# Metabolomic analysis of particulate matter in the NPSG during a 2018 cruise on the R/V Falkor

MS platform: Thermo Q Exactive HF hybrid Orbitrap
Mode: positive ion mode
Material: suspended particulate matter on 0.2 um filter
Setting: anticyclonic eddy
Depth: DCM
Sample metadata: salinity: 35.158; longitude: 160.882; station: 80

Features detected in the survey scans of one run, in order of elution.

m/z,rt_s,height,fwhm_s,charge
239.164,679,5.5e4,127,-
404.264,679,4.8e4,54,-
272.149,679,4.5e4,34,-
198.997,679,3.4e4,8,-
160.013,680,1.3e5,204,-
266.223,680,6.2e4,185,-
108.081,680,4.7e4,94,-
83.050,680,4.2e4,19,-
168.102,681,6.7e4,208,-
163.076,681,5.5e4,214,-
390.212,681,4.7e4,104,-
231.123,681,4.7e4,25,-
318.155,681,4.0e4,5,-
404.228,681,4.0e4,6,-
247.166,681,3.7e4,8,-
197.995,681,3.6e4,11,-
236.113,681,8.1e4,13,-
498.951,681,4.8e4,110,-
275.149,681,4.6e4,16,-
93.041,681,4.5e4,20,-
325.202,681,4.2e4,22,-
142.123,681,4.2e4,21,-
192.102,681,4.1e4,6,-
337.205,681,4.0e4,11,-
87.056,681,4.0e4,24,-
259.118,681,3.3e4,9,-
272.970,682,4.5e4,14,-
101.985,683,5.9e4,111,-
332.170,683,4.2e4,19,-
207.102,684,4.1e4,7,-
143.067,684,3.7e4,7,-
176.026,685,4.3e4,5,-
101.028,685,3.7e4,8,-
232.191,685,3.4e4,36,-
114.956,686,6.1e4,46,-
186.055,687,4.1e4,8,-
227.082,689,1.4e5,13,-
370.963,689,3.3e4,8,-
301.165,690,7.4e4,203,-
118.123,690,5.6e4,221,-
203.092,690,4.7e4,10,-
229.107,691,5.0e4,22,-
267.062,691,4.7e4,12,-
182.045,691,3.9e4,9,-
227.321,691,3.6e4,15,-
98.995,691,3.6e4,21,-
143.107,691,3.4e4,8,-
187.144,691,6.0e4,27,-
179.997,691,5.3e4,128,-
140.082,691,4.7e4,76,-
225.149,691,4.3e4,48,-
243.017,691,4.0e4,22,-
344.207,691,3.5e4,11,-
173.031,692,7.8e4,17,-
223.097,692,4.5e4,25,-
184.105,692,3.7e4,12,-
153.102,692,3.6e4,12,-
142.054,693,2.1e5,211,-
191.107,693,4.2e4,19,-
223.057,694,4.4e4,17,-
294.155,694,4.3e4,14,-
106.066,694,3.6e4,8,-
165.064,695,9.4e4,20,-
179.054,695,5.0e4,67,-
198.149,695,4.5e4,23,-
325.202,695,3.8e4,18,-
392.264,695,3.5e4,9,-
95.050,696,7.1e4,20,-
228.160,696,4.6e4,49,-
376.197,696,4.5e4,6,-
264.181,696,4.4e4,16,-
167.143,696,4.2e4,27,-
97.040,696,3.4e4,6,-
177.091,697,5.8e4,149,-
338.218,697,5.5e4,80,-
418.244,697,4.9e4,53,-
337.205,697,4.7e4,13,-
374.218,697,4.5e4,37,-
172.133,697,4.4e4,15,-
398.968,697,4.0e4,21,-
251.164,697,4.0e4,6,-
195.975,697,3.9e4,23,-
149.133,697,3.8e4,24,-
218.103,697,3.7e4,9,-
290.269,697,3.7e4,6,-
197.995,698,3.5e4,11,-
130.050,699,4.0e4,8,-
335.189,699,3.7e4,7,-
173.117,700,4.9e4,35,-
112.051,700,4.6e4,147,-
241.155,700,4.4e4,32,-
149.060,700,4.4e4,25,-
220.118,700,4.3e4,29,-
232.118,700,4.0e4,30,-
272.970,700,3.8e4,32,-
434.275,700,3.8e4,5,-
414.981,701,6.0e4,149,-
242.139,701,5.0e4,184,-
93.041,701,4.3e4,15,-
261.134,701,4.2e4,121,-
